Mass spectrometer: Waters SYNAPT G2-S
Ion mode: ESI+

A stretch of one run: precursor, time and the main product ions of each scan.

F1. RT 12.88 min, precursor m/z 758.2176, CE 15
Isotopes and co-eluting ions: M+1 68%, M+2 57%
abundant [above 40% of base peak]: 281.0508
less abundant [10-40%]: 147.0656	207.0322	221.0844	266.9983	282.0517	326.9662	341.0170	342.0142	355.0679	429.0872
low abundance [below 10%]: 147.0700	149.0437	283.0481	324.9845	327.9685	343.0140	356.0713	415.0339	416.0308	417.0368	503.1009	503.1118	504.1049	505.1030	758.2233

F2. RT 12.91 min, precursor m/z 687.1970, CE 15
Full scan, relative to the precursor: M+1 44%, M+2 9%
abundant [above 40% of base peak]: 147.0645	341.0129	341.0227	342.0143	343.0153	345.0125	357.0637	431.0875
less abundant [10-40%]: 207.0316	208.0348	209.0334	221.0834	282.0518	283.0517	295.3568	318.1533	325.9883	326.9886	342.0249	344.0144	355.0670	393.3610	404.9854	429.0909	448.8730	589.2040	613.2717	667.3878

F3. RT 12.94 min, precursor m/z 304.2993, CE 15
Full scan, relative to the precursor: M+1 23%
abundant [above 40% of base peak]: 212.2396	222.9572	304.2975
less abundant [10-40%]: 109.0902	120.9279	132.0964	138.9527	165.9901	180.0561	182.9236	200.9324	222.9431	234.8385	262.1758	273.9286	274.3247	290.1729
low abundance [below 10%]: 109.9251	117.8790	120.0419	173.8569	177.9702	187.0874	190.9979	191.9989	210.8802	266.9993	295.0496

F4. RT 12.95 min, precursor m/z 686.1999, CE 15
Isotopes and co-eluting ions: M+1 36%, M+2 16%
abundant [above 40% of base peak]: 341.0159	342.0199	343.0140
less abundant [10-40%]: 147.0662	149.0434	178.8643	207.0317	208.0320	208.0391	209.0279	221.0813	223.0796	267.0027	268.9978	281.0506	282.0558	283.0460	325.9840	355.0719	356.0702	357.0675	400.9904	401.9785	402.9792	429.0845	430.0874	431.0894	686.1950

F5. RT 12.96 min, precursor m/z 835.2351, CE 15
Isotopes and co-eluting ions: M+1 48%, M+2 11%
abundant [above 40% of base peak]: 221.0827	281.0504	283.0483	355.0694	356.0745	357.0645
less abundant [10-40%]: 147.0659	149.0478	207.0320	222.0842	266.9964	267.9988	269.0014	282.0456	282.0523	283.0384	328.9665	341.0139	343.0111	356.0636	358.0678	416.0373	418.0237	765.7042	808.5038	835.2275	835.2474
low abundance [below 10%]: 456.2476

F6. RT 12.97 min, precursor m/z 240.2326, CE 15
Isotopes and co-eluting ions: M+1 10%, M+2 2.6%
abundant [above 40% of base peak]: 122.0762	128.0648	139.9525	162.9868	165.0664	179.1419	182.1557	182.9197	183.0763	185.0940	203.8293	206.1173	214.1247	224.2369	226.0734
less abundant [10-40%]: 137.9715	138.9523	139.9832	140.9602	158.9524	171.0928	179.0827	184.0602	186.1111	187.1000	196.0362	216.0745	221.1674

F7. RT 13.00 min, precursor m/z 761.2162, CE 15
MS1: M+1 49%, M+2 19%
abundant [above 40% of base peak]: 281.0507	282.0501	283.0516	341.0167	343.0157
less abundant [10-40%]: 132.8391	147.0647	148.0697	149.0631	221.0816	223.0841	266.9963	283.0446	312.1897	326.9643	355.0724	357.0638	415.0320	416.0362	429.0851	431.0735	506.1017	511.2313	643.0504	647.3907	693.3778	724.1027	761.2183

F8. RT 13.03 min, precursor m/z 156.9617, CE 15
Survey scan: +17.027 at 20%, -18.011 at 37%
abundant [above 40% of base peak]: 104.9462	122.0606	126.1285	138.9524	156.9583

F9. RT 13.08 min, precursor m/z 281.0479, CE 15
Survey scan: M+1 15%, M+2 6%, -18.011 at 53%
abundant [above 40% of base peak]: 198.9176
less abundant [10-40%]: 105.0721	153.1694	178.9649	182.9194	187.8737	189.0205	193.1615	199.9169	241.0492	248.9934	249.9872	253.8397	265.0219	266.9992	278.8244
low abundance [below 10%]: 139.0548	146.9984	149.9307	158.1554	174.0536	199.9241	202.0473	217.9274	218.9245	233.7681	251.3145	267.2207

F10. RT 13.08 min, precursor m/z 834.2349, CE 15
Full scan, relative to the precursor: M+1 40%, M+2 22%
abundant [above 40% of base peak]: 221.0835	266.9981	281.0499	355.0688	356.0690
less abundant [10-40%]: 147.0667	207.0311	222.0800	223.0820	251.2584	268.0037	282.0526	283.0390	283.0476	326.9668	341.0143	342.0170	343.0190	357.0646	357.0759	358.0674	400.9846	415.0391	429.0885	505.0954	834.2284
low abundance [below 10%]: 506.1060	808.2372

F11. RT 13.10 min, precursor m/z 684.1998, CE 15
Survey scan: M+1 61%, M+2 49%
abundant [above 40% of base peak]: 341.0173
less abundant [10-40%]: 147.0653	207.0322	208.0341	221.0853	266.9982	281.0519	342.0186	343.0143	355.0708	400.9829	429.0840	429.0923	430.0806	431.0815
low abundance [below 10%]: 222.0844	282.0521	324.9881	343.0212	355.0589	356.0698	359.0247	401.9854	402.9828	430.0938	475.0028	476.9997	684.2040

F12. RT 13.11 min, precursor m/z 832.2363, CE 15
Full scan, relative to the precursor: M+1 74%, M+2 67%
abundant [above 40% of base peak]: 221.0845	281.0495	355.0695
less abundant [10-40%]: 147.0648	207.0327	222.0830	266.9991	268.0007	282.0488	283.0462	326.9644	341.0198	356.0680	357.0664	415.0352
low abundance [below 10%]: 149.0455	223.0799	268.9966	282.0553	341.0103	342.0146	343.0163	358.0684	429.0844	430.0861	503.1044	832.2318

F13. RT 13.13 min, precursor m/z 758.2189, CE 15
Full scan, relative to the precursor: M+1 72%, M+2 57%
abundant [above 40% of base peak]: 281.0508	341.0167
less abundant [10-40%]: 147.0662	207.0322	221.0845	267.0007	282.0526	326.9635	342.0174	355.0684	415.0335	429.0877	503.1073
low abundance [below 10%]: 149.0443	208.0324	222.0877	282.0451	283.0478	295.0964	326.9731	328.9558	343.0150	360.0459	430.0897	758.2177

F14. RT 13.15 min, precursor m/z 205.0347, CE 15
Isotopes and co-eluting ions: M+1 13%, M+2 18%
abundant [above 40% of base peak]: 192.1387	193.1467
less abundant [10-40%]: 147.0805	148.0727	149.0830	151.1266	162.9869	164.9823	166.0642	176.1076	177.1189	178.1219	193.1412
low abundance [below 10%]: 130.0803	136.0758	137.0858	148.1006	158.0609	162.0896	163.0968	171.0553	174.1839	177.1120	179.1208	180.1022	189.0388	189.0840	194.1508

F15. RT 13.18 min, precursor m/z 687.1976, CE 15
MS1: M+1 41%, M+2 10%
abundant [above 40% of base peak]: 147.0632	341.0143	342.0193	343.0127
less abundant [10-40%]: 147.0677	208.0319	221.0824	222.0834	223.0828	253.1335	266.9985	268.9950	281.0536	341.0244	342.0118	355.0651	356.0773	357.0684	358.0641	430.0876	431.0785	431.0937	432.0788	496.4737	526.2430	576.4302	665.3753	687.1877

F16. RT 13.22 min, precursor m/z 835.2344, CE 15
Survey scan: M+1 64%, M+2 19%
abundant [above 40% of base peak]: 147.0654	221.0842	281.0489	282.0520	283.0470	342.0194	355.0634	355.0710	356.0707	357.0706
less abundant [10-40%]: 199.8750	207.0297	222.0839	223.0823	267.0022	282.0455	341.0135	343.0130	355.0833	357.0644	358.0649	400.9840	401.9886	417.0340	651.6729	742.4609	773.0150	835.2422

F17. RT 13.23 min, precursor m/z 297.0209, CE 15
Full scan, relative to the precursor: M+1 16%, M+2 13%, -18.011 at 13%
abundant [above 40% of base peak]: 198.9195	199.9168
less abundant [10-40%]: 117.0685	138.0893	148.0900	149.1291	156.0780	174.0923	174.8613	176.1297	181.1889	185.9294	196.1356	198.9123	202.9020	211.1302	218.9348	227.0505	236.1533	237.1611	243.0749	248.9882	252.0079	254.9760	272.1145	272.7894	281.0471	281.0551

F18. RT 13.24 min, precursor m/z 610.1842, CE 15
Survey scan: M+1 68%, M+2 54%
abundant [above 40% of base peak]: 221.0845	266.9991	355.0681
less abundant [10-40%]: 134.1193	147.0653	221.0766	231.0434	268.0010	281.0513	282.0508	355.0772	356.0674	385.9617	400.9809	401.9922	402.9736	409.2868	509.9422	582.9587
low abundance [below 10%]: 208.0370	240.0928	243.1329	265.0268	267.9933	326.9636	402.9869	403.9786	505.7093

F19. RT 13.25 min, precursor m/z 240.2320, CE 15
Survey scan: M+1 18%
abundant [above 40% of base peak]: 148.9924	164.9881	194.1151	196.0191	224.1371	240.2356
less abundant [10-40%]: 110.0718	110.0844	120.0429	122.0836	125.0807	128.9586	132.0780	134.0982	138.9534	141.9496	156.9666	162.9869	166.1315	166.9984	181.9370	183.0903	185.1271	192.9468	193.1062	196.0910	196.1155	240.2282

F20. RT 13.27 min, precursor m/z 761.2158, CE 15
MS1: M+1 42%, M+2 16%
abundant [above 40% of base peak]: 281.0518	282.0496	283.0484
less abundant [10-40%]: 147.0663	161.8298	207.0315	221.0825	223.0847	268.9980	281.0443	284.0512	327.9646	341.0162	341.0245	342.0181	343.0148	344.0268	355.0678	356.0677	415.0316	417.0336	418.0330	483.4886	503.1097	504.1001	505.1032	506.0961	571.4658

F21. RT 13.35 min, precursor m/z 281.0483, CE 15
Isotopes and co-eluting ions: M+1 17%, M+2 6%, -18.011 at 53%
abundant [above 40% of base peak]: 198.9181
less abundant [10-40%]: 102.9441	140.8391	179.7798	180.9081	182.9052	182.9290	209.1010	216.9313	217.1546	235.8548	250.9675	250.9871	255.7296	269.7079	274.3034
low abundance [below 10%]: 107.0616	131.9447	142.0107	151.9956	155.0728	196.8868	196.9353	199.9118	199.9182	207.1548	249.1461	273.2452

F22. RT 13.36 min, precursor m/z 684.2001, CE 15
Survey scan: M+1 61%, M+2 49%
abundant [above 40% of base peak]: 221.0845	341.0169	355.0689	429.0874
less abundant [10-40%]: 147.0667	207.0331	266.9973	267.9979	281.0529	324.9858	342.0144	342.0222	343.0125	356.0706	357.0702	400.9839	430.0867	684.1948
low abundance [below 10%]: 149.0461	208.0355	209.0307	222.0894	223.0835	283.0482	360.0253	401.9887	402.9868	431.0921

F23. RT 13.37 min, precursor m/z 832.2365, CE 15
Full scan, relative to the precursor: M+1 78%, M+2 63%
abundant [above 40% of base peak]: 221.0858	355.0691
less abundant [10-40%]: 147.0668	207.0303	267.0005	281.0512	326.9651	341.0213	356.0720	357.0687	400.9809	415.0380	832.2341
low abundance [below 10%]: 149.0473	207.0347	222.0797	222.0855	266.9945	268.0052	283.0459	341.0140	342.0240	343.0141	356.0655	416.0374	429.0866	503.1072	751.5773

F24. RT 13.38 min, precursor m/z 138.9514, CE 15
abundant [above 40% of base peak]: 121.0386	123.0468	123.0589
less abundant [10-40%]: 117.3636

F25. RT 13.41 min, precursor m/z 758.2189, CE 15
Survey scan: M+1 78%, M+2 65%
abundant [above 40% of base peak]: 221.0845	281.0506	341.0170
less abundant [10-40%]: 147.0657	207.0327	266.9998	282.0490	283.0507	326.9658	342.0181	355.0704	415.0333	429.0876	430.0916	503.1075	758.2197
low abundance [below 10%]: 149.0455	222.0849	265.0192	282.0581	283.0449	300.0559	324.9834	325.9863	343.0119	416.0380	504.1073	505.1169

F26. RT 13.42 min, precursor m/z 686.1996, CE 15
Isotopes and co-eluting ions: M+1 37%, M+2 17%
abundant [above 40% of base peak]: 207.0322	341.0176	342.0174	343.0164	431.0824
less abundant [10-40%]: 147.0645	208.0301	209.0304	221.0805	221.0887	267.9986	281.0494	282.0481	283.0525	324.9860	326.9852	344.0108	345.0142	355.0683	355.0745	357.0716	358.0710	403.9864	429.0877	430.0843	431.0964	432.0815	518.8309

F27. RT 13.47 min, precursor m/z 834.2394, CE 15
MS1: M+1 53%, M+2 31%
abundant [above 40% of base peak]: 281.0521	355.0689	356.0702
less abundant [10-40%]: 106.9020	149.0454	208.0349	221.0809	221.0881	222.0866	266.9999	282.0488	283.0457	326.9673	341.0160	355.0794	357.0646	834.2320
low abundance [below 10%]: 144.8373	224.0815	225.0428	267.9950	283.0546	355.7799	358.0703	400.9782	430.0853	709.4816	813.3663

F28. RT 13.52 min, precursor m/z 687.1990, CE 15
abundant [above 40% of base peak]: 149.0455	207.0325	221.0850	283.0476	324.9830	341.0215	342.0160	343.0117	344.0140	357.0676	431.0831
less abundant [10-40%]: 148.0654	223.0912	250.9791	266.9989	268.0012	269.0008	278.2798	304.0934	326.9819	327.9896	365.1062	402.9843	430.0843	432.0788	434.0941	572.2902	660.5266

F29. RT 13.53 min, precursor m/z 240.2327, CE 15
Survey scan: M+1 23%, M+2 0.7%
abundant [above 40% of base peak]: 133.0274	136.9749	138.9506	148.1140	150.0405	153.1012	162.9897	164.9864	168.0678	182.1552	191.0030	193.1082	195.0837	240.2348
less abundant [10-40%]: 148.9783	150.0657	169.0851	224.0882

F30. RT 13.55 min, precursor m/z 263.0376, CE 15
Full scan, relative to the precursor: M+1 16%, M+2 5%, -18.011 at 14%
abundant [above 40% of base peak]: 105.0675	112.8730	134.0233	138.9518	140.8300	148.1911	148.9532	160.1098	161.1135	171.1465	176.0715	178.9663	179.0609	180.0554	189.0687	200.8960	203.0796	204.9175	205.0182	214.1714	225.0070	226.8073	228.9386	231.0820	240.9160	258.7361
less abundant [10-40%]: 163.1321	240.8069

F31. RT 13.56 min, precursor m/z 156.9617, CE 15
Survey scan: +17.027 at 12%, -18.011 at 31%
abundant [above 40% of base peak]: 100.9286	120.9442	142.0771
less abundant [10-40%]: 134.9924	139.9535

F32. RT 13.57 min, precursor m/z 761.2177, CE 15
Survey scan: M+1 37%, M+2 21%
abundant [above 40% of base peak]: 147.0647	221.0836	281.0511	283.0476	341.0168
less abundant [10-40%]: 185.0776	189.0532	207.0339	222.0836	222.0893	223.0876	268.9969	282.0481	282.0572	283.0416	284.0459	326.9631	328.9651	342.0167	343.0152	355.0710	357.0661	417.0342	431.0899	505.1059	507.1003	706.3611	761.2170

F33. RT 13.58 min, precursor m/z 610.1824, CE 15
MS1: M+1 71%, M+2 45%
abundant [above 40% of base peak]: 267.0002	355.0660	356.0669
less abundant [10-40%]: 147.0671	221.0846	224.0853	268.9906	281.0543	282.0478	285.0106	355.0752	400.9843
low abundance [below 10%]: 152.0915	222.0894	267.9919	268.0063	281.0462	336.2028	356.0778	357.0641	357.0703	358.0609	381.2350	385.9578	386.9522	400.9739	415.0321	500.1463

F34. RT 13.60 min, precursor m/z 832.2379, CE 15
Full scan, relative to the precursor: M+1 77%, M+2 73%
abundant [above 40% of base peak]: 221.0851	281.0499	282.0500	341.0161	355.0710
less abundant [10-40%]: 147.0660	207.0309	222.0838	266.9984	283.0505	326.9631	355.0638	356.0693	357.0654	400.9872	415.0383	416.0344	429.0887	832.2440
low abundance [below 10%]: 225.0421	268.0013	328.9610	342.0174	374.8066	402.9869	471.1906	654.5957	781.4907

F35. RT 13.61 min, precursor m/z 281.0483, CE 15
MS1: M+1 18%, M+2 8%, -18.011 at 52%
abundant [above 40% of base peak]: 198.9191
less abundant [10-40%]: 191.0029	202.0504	207.7803	216.9309	250.9656	266.9996
low abundance [below 10%]: 125.8700	127.0516	151.0273	166.9250	167.0774	169.0609	174.0676	179.0041	190.0887	199.9180	201.1160	203.1545	222.9359	230.1169	238.9698	244.1188	245.0334	250.9785	263.0418	264.0435	272.7779

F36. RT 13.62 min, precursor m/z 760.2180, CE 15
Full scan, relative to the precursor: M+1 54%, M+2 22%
abundant [above 40% of base peak]: 281.0510	282.0499	283.0491	341.0154
less abundant [10-40%]: 147.0648	149.0630	207.0310	208.0284	208.0373	221.0842	222.0867	266.9960	326.9657	342.0202	343.0146	355.0675	356.0695	416.0355	429.0928	760.2280
low abundance [below 10%]: 148.0671	207.0390	335.0292	342.0121	355.0782	359.0313	431.0845	503.1020

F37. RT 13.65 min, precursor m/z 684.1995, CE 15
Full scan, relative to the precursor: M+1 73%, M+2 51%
abundant [above 40% of base peak]: 221.0849	341.0177
less abundant [10-40%]: 207.0316	222.0835	266.9992	281.0511	324.9834	342.0125	342.0220	343.0194	355.0695	400.9823	429.0861	430.0891	431.0847
low abundance [below 10%]: 145.0518	147.0628	147.0678	225.0433	268.0033	282.0559	285.0089	357.0653	359.0280	360.0262	429.1002

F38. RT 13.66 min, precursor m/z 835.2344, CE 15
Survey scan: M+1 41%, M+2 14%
abundant [above 40% of base peak]: 221.0852	341.0206	355.0700	356.0701	357.0694
less abundant [10-40%]: 110.0718	147.0678	149.0443	164.8965	191.0044	207.0317	222.0839	266.9982	268.9921	270.9989	280.1728	281.0497	282.0537	283.0497	341.0090	342.0170	343.0179	358.0705	402.9860	705.1644	705.1781	835.2262
low abundance [below 10%]: 357.0574

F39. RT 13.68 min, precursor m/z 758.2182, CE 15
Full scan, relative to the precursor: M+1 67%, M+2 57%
abundant [above 40% of base peak]: 281.0504	341.0169
less abundant [10-40%]: 147.0665	207.0316	221.0863	282.0506	283.0476	326.9655	342.0165	355.0695	415.0336	503.1058	758.2189
low abundance [below 10%]: 149.0465	207.0378	266.9993	299.0604	343.0143	356.0695	357.0640	429.0905	430.0901	431.0915	504.1015

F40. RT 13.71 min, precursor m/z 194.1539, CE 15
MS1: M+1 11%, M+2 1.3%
abundant [above 40% of base peak]: 138.9514	156.9611
less abundant [10-40%]: 107.0483	120.9397	121.0775	124.0628
low abundance [below 10%]: 104.9471	106.9576	106.9980	107.0519	109.0585	109.0904	110.0948	122.9583	124.9723	129.0454	133.0483	136.1130	137.9840	139.0558	140.0695	140.1262	140.9659	151.0461	152.1171	164.1077	179.1150

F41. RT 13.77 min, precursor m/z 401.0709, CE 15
abundant [above 40% of base peak]: 126.0932	293.7738	335.7267
less abundant [10-40%]: 120.0780	179.0819	182.8196	190.0827	231.0602	241.2353	243.0511	268.1360	296.2949	297.3007	305.2272	313.1813	326.9776	332.1585	342.0192	346.1340	347.0443	349.1942	359.1934	364.2726	367.0460	383.0684	385.0689	388.9277	401.0692

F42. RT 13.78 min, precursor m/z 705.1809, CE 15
abundant [above 40% of base peak]: 705.1829
less abundant [10-40%]: 145.0236	165.0650	313.3114	356.0667	538.4657	570.2201	596.1826	597.6489	597.9319	668.8095	696.2676	701.3611
low abundance [below 10%]: 126.0588	270.9688	292.3036	380.3161	393.3399	408.9256	483.5178	494.3716	522.7579	565.8500	627.8887	637.4316	645.4515	662.2806	686.5010

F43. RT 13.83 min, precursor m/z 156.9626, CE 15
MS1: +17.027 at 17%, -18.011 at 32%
abundant [above 40% of base peak]: 110.0717	138.0923	139.9804	142.0738
less abundant [10-40%]: 117.0447	148.0655

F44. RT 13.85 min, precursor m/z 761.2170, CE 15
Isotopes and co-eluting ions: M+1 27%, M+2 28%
abundant [above 40% of base peak]: 281.0511	282.0509	342.0193
less abundant [10-40%]: 147.0653	208.0361	221.0839	223.0821	283.0451	283.0511	284.0508	326.9641	327.9671	328.9598	341.0144	343.0181	355.0675	356.0709	357.0613	454.1762	464.4574	566.0834	614.2012	660.9052	731.3979
low abundance [below 10%]: 429.0845	432.0776	505.1135	643.6695

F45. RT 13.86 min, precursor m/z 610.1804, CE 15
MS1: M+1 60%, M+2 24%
abundant [above 40% of base peak]: 221.0848	266.9995	355.0714
less abundant [10-40%]: 147.0666	149.0439	207.0335	250.9646	268.0008	281.0478	281.0560	282.0532	286.1046	355.0633	356.0663	356.0763	357.0644	400.9855	401.9840	448.6722
low abundance [below 10%]: 212.1231	278.9545	327.9646	384.9585	385.9552	415.0309	511.1675	581.3101	590.6466

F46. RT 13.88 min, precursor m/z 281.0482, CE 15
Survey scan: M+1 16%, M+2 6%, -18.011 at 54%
abundant [above 40% of base peak]: 198.9179
less abundant [10-40%]: 109.0206	111.0425	139.1494	152.1223	160.9439	182.9249	216.9259	217.1352	239.0720	243.9223	248.9862	250.9674	258.2167	267.9265	268.0039	273.7101
low abundance [below 10%]: 145.1366	170.9700	173.9708	188.1051	202.0449	218.7693	237.8591	245.0280	248.9762	255.7163	272.2509

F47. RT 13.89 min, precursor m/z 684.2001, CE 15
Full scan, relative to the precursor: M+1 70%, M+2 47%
abundant [above 40% of base peak]: 341.0172	342.0166	429.0866
less abundant [10-40%]: 147.0661	207.0294	207.0345	221.0830	267.0002	281.0493	343.0149	355.0698	430.0871	431.0851	684.1993
low abundance [below 10%]: 149.0435	222.0865	223.0637	266.9940	268.0016	324.9826	325.9838	325.9940	344.0215	356.0746	357.0658	359.0218	400.9800	400.9896

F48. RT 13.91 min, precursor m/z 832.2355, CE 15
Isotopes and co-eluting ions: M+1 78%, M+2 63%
abundant [above 40% of base peak]: 281.0511	355.0686
less abundant [10-40%]: 147.0648	221.0839	266.9984	282.0518	341.0153	356.0678	357.0631
low abundance [below 10%]: 147.0690	149.0453	207.0359	222.0847	223.0865	283.0472	326.9655	342.0180	343.0121	349.7415	356.0761	400.9798	415.0331	415.0428	698.9296	708.3632	832.2430

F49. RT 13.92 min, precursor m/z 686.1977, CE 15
abundant [above 40% of base peak]: 147.0671	221.0853	341.0140	341.0222	342.0165	343.0143	430.0909	431.0886
less abundant [10-40%]: 147.0634	149.0442	150.0646	207.0345	222.0827	266.9931	267.9978	281.0497	324.9909	325.9868	326.9849	331.2091	355.0669	356.0687	357.0660	357.0754	400.9798	429.0869	644.3648	686.1976

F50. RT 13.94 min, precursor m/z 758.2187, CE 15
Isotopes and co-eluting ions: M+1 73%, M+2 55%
abundant [above 40% of base peak]: 281.0505	341.0160
less abundant [10-40%]: 147.0660	207.0325	221.0842	266.9975	282.0519	283.0464	326.9632	342.0180	355.0665	415.0367	429.0889	430.0859	503.1059
low abundance [below 10%]: 148.0653	149.0460	222.0857	265.0211	299.0590	343.0171	355.0745	356.0712	416.0349	504.1006	504.1133	758.2123

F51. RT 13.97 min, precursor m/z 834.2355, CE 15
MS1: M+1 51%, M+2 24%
abundant [above 40% of base peak]: 281.0531	355.0665	356.0737	357.0658
less abundant [10-40%]: 207.0309	221.0831	222.0853	266.9992	267.9966	268.9936	282.0488	282.0555	341.0173	342.0220	356.0649	834.2402
low abundance [below 10%]: 147.0644	148.0677	270.2403	283.0406	283.0518	299.0583	326.9698	359.0634	401.9825	415.0295	418.0272	429.0906
